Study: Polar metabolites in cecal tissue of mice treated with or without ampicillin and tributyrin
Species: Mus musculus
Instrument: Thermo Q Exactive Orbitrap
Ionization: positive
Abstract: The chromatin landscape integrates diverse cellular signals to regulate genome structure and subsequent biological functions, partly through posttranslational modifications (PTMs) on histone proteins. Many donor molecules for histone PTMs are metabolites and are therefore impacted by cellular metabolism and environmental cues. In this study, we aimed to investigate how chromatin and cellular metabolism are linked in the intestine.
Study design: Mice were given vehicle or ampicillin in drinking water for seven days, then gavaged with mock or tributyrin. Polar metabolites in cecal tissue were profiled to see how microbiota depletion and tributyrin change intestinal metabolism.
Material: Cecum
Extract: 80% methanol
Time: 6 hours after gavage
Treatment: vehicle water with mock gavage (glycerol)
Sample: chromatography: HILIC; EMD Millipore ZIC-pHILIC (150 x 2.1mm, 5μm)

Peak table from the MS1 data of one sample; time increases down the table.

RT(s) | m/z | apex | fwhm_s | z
885 | 216.159 | 4.5e4 | 51 | -
885 | 241.063 | 4.4e4 | 14 | -
885 | 325.113 | 4.2e4 | 25 | -
885 | 270.097 | 4.1e4 | 10 | -
885 | 214.180 | 3.6e4 | 43 | -
885 | 605.287 | 1.8e5 | 18 | 2
885 | 563.126 | 1.8e5 | 14 | 1
885 | 585.110 | 1.3e5 | 14 | 1
885 | 571.112 | 5.8e4 | 14 | 1
885 | 778.182 | 4.2e4 | 12 | 1
885 | 448.166 | 3.3e4 | 16 | -
887 | 160.073 | 5.0e4 | 16 | -
887 | 194.057 | 4.6e4 | 10 | -
887 | 452.044 | 1.0e5 | 16 | 1
887 | 541.147 | 9.7e4 | 18 | 1
887 | 473.120 | 8.5e4 | 14 | 1
887 | 637.135 | 8.3e4 | 18 | 1
887 | 768.122 | 5.7e4 | 18 | 1
889 | 240.086 | 4.3e5 | 14 | 1
889 | 130.097 | 1.3e5 | 18 | -
889 | 343.123 | 4.8e4 | 27 | -
889 | 156.149 | 3.8e4 | 33 | -
889 | 95.085 | 3.7e4 | 25 | -
889 | 695.133 | 2.8e5 | 14 | 1
889 | 717.115 | 1.3e5 | 12 | 1
889 | 733.088 | 3.5e4 | 14 | 1
891 | 177.100 | 2.5e5 | 18 | -
891 | 114.055 | 1.1e5 | 41 | -
891 | 374.066 | 9.2e4 | 16 | -
891 | 251.069 | 7.6e4 | 14 | -
891 | 158.092 | 6.7e4 | 21 | -
891 | 218.150 | 6.6e4 | 18 | -
891 | 387.190 | 6.4e4 | 16 | -
891 | 144.065 | 5.8e4 | 58 | -
891 | 157.170 | 5.2e4 | 55 | -
891 | 198.149 | 5.0e4 | 33 | -
891 | 148.072 | 4.2e4 | 8 | -
891 | 125.986 | 4.0e4 | 51 | -
891 | 220.133 | 3.8e4 | 37 | -
891 | 147.092 | 3.7e4 | 25 | -
891 | 200.103 | 3.7e4 | 14 | -
891 | 213.148 | 3.6e4 | 47 | -
893 | 214.059 | 4.8e5 | 21 | 1
893 | 365.105 | 2.6e5 | 31 | 1
893 | 370.052 | 2.3e5 | 18 | 1
893 | 386.026 | 8.1e4 | 20 | -
893 | 252.108 | 6.2e4 | 35 | -
893 | 107.070 | 5.1e4 | 58 | -
893 | 149.117 | 4.5e4 | 47 | -
893 | 164.074 | 3.7e4 | 23 | -
895 | 72.081 | 8.8e4 | 22 | -
895 | 158.081 | 6.5e4 | 20 | -
895 | 97.076 | 6.1e4 | 62 | -
895 | 89.060 | 5.8e4 | 58 | -
895 | 141.091 | 5.2e4 | 49 | -
895 | 104.045 | 3.5e4 | 49 | -
896 | 205.082 | 2.3e5 | 14 | -
896 | 204.087 | 8.0e4 | 20 | -
896 | 261.121 | 4.5e4 | 20 | -
896 | 313.175 | 3.6e4 | 22 | -
897 | 677.138 | 3.3e4 | 12 | 1
898 | 206.048 | 1.4e5 | 12 | -
898 | 210.055 | 6.7e4 | 12 | -
898 | 78.956 | 5.0e4 | 22 | -
898 | 175.083 | 3.9e4 | 10 | -
899 | 519.179 | 1.8e5 | 16 | 1
900 | 346.047 | 4.8e5 | 16 | 1
900 | 276.119 | 1.8e5 | 12 | -
900 | 219.097 | 1.6e5 | 14 | -
900 | 60.081 | 1.0e5 | 55 | -
900 | 179.048 | 7.2e4 | 14 | -
900 | 207.159 | 5.8e4 | 58 | -
900 | 192.062 | 5.7e4 | 53 | -
900 | 352.055 | 5.4e4 | 8 | -
900 | 153.033 | 5.1e4 | 57 | -
900 | 122.071 | 4.3e4 | 22 | -
900 | 368.029 | 4.3e4 | 10 | -
900 | 128.953 | 4.2e4 | 16 | -
900 | 135.084 | 3.4e4 | 23 | -
900 | 101.079 | 3.3e4 | 53 | -
900 | 155.118 | 3.3e4 | 16 | -
902 | 135.101 | 2.9e5 | 147 | -
902 | 73.009 | 2.5e5 | 25 | -
902 | 277.199 | 9.7e4 | 64 | -
902 | 92.070 | 6.7e4 | 62 | -
902 | 144.927 | 4.9e4 | 12 | -
902 | 139.087 | 4.6e4 | 49 | -
902 | 186.113 | 3.5e4 | 12 | -
903 | 541.163 | 4.4e4 | 12 | 1
904 | 91.095 | 5.5e4 | 58 | -
904 | 200.164 | 5.0e4 | 57 | -
904 | 236.113 | 4.9e4 | 53 | -
904 | 309.129 | 4.9e4 | 12 | -
904 | 425.044 | 4.8e4 | 10 | -
904 | 152.036 | 4.2e4 | 51 | -
904 | 126.066 | 4.0e4 | 53 | -
904 | 212.164 | 3.8e4 | 57 | -
904 | 171.101 | 3.7e4 | 29 | -
904 | 232.040 | 3.6e4 | 10 | -
905 | 531.137 | 1.5e5 | 16 | 1
905 | 491.157 | 6.8e4 | 14 | 1
906 | 58.065 | 4.7e5 | 10 | -
906 | 127.086 | 7.8e4 | 68 | -
906 | 252.048 | 7.8e4 | 16 | -
906 | 256.165 | 6.8e4 | 57 | -
906 | 244.011 | 5.2e4 | 8 | -
906 | 288.075 | 5.0e4 | 10 | -
906 | 228.037 | 4.7e4 | 10 | -
906 | 186.149 | 4.0e4 | 27 | -
906 | 112.076 | 4.0e4 | 33 | -
906 | 115.050 | 3.6e4 | 8 | -
906 | 266.160 | 3.5e4 | 22 | -
906 | 290.269 | 3.5e4 | 20 | -
906 | 150.058 | 3.4e4 | 39 | -
907 | 513.140 | 2.0e5 | 14 | 1
907 | 529.114 | 5.9e4 | 14 | 1
907 | 535.124 | 4.6e4 | 14 | 1
908 | 83.085 | 7.4e4 | 68 | -
908 | 110.060 | 4.8e4 | 66 | -
910 | 73.009 | 4.7e5 | 10 | -
910 | 395.161 | 4.5e5 | 19 | -
910 | 389.121 | 1.4e5 | 14 | -
910 | 98.984 | 1.4e5 | 21 | -
910 | 159.088 | 8.9e4 | 16 | -
910 | 174.112 | 7.0e4 | 76 | -
910 | 284.032 | 6.4e4 | 21 | -
912 | 185.071 | 4.5e5 | 19 | -
912 | 427.106 | 1.0e5 | 10 | -
912 | 375.090 | 7.4e4 | 17 | -
912 | 300.006 | 4.6e4 | 8 | -
914 | 124.999 | 2.3e5 | 19 | -
914 | 59.073 | 1.6e5 | 17 | -
914 | 58.064 | 1.4e5 | 23 | -
914 | 126.077 | 5.2e4 | 62 | -
914 | 213.094 | 5.2e4 | 21 | -
914 | 169.133 | 5.2e4 | 23 | -
916 | 60.081 | 1.4e5 | 15 | -
916 | 89.055 | 8.2e4 | 8 | -
916 | 148.119 | 5.4e4 | 13 | -
916 | 128.107 | 5.3e4 | 8 | -
916 | 500.149 | 3.6e4 | 15 | 1
918 | 171.076 | 4.0e5 | 15 | -
918 | 149.058 | 3.4e5 | 15 | -
918 | 131.034 | 1.8e5 | 17 | -
918 | 175.071 | 1.7e5 | 15 | -
918 | 136.064 | 1.5e5 | 12 | -
918 | 172.116 | 1.4e5 | 275 | -
918 | 85.028 | 1.2e5 | 17 | -
918 | 353.108 | 1.2e5 | 15 | -
918 | 317.083 | 1.2e5 | 19 | -
918 | 148.001 | 7.1e4 | 12 | -
918 | 189.087 | 5.6e4 | 15 | -
918 | 142.086 | 4.8e4 | 10 | -
918 | 302.244 | 4.6e4 | 12 | -
918 | 502.137 | 3.3e4 | 15 | 1
920 | 192.024 | 2.9e5 | 19 | -
920 | 56.050 | 2.6e5 | 19 | -
920 | 306.129 | 8.7e4 | 19 | -
920 | 359.148 | 8.0e4 | 15 | -
920 | 249.108 | 6.9e4 | 12 | -
920 | 339.065 | 6.5e4 | 10 | -
920 | 357.122 | 6.5e4 | 10 | -
920 | 156.042 | 6.3e4 | 12 | -
920 | 339.077 | 4.7e4 | 10 | -
922 | 172.060 | 1.5e5 | 13 | -
922 | 207.998 | 1.4e5 | 19 | -
922 | 107.065 | 1.1e5 | 15 | -
922 | 208.081 | 6.3e4 | 10 | -
922 | 358.122 | 3.6e4 | 10 | -
922 | 151.068 | 3.6e4 | 10 | -
924 | 170.042 | 1.6e5 | 17 | -
924 | 150.112 | 1.6e5 | 339 | -
924 | 173.044 | 5.7e4 | 12 | -
924 | 228.027 | 5.2e4 | 15 | -
924 | 180.087 | 4.8e4 | 12 | -
924 | 72.044 | 3.8e4 | 181 | -
926 | 233.149 | 1.1e5 | 15 | -
926 | 186.016 | 1.1e5 | 17 | -
926 | 262.151 | 8.4e4 | 19 | -
926 | 105.110 | 3.3e4 | 12 | -
927 | 289.162 | 6.5e4 | 14 | -
927 | 212.053 | 5.2e4 | 10 | -
927 | 124.059 | 5.0e4 | 175 | -
927 | 139.050 | 4.2e4 | 14 | -
927 | 87.063 | 4.2e4 | 139 | -
929 | 203.052 | 1.6e5 | 14 | -
929 | 60.056 | 8.9e4 | 159 | -
929 | 261.121 | 8.1e4 | 143 | -
929 | 144.618 | 4.2e4 | 8 | -
929 | 234.145 | 3.5e4 | 10 | -
929 | 274.103 | 3.4e4 | 25 | -
931 | 144.065 | 1.8e5 | 17 | -
931 | 219.026 | 5.9e4 | 14 | -
931 | 147.113 | 5.1e4 | 23 | -
931 | 126.022 | 5.0e4 | 49 | -
931 | 236.073 | 4.2e4 | 27 | -
931 | 193.095 | 3.8e4 | 17 | -
933 | 64.016 | 1.4e5 | 52 | -
933 | 98.060 | 7.6e4 | 29 | -
933 | 310.113 | 4.9e4 | 19 | -
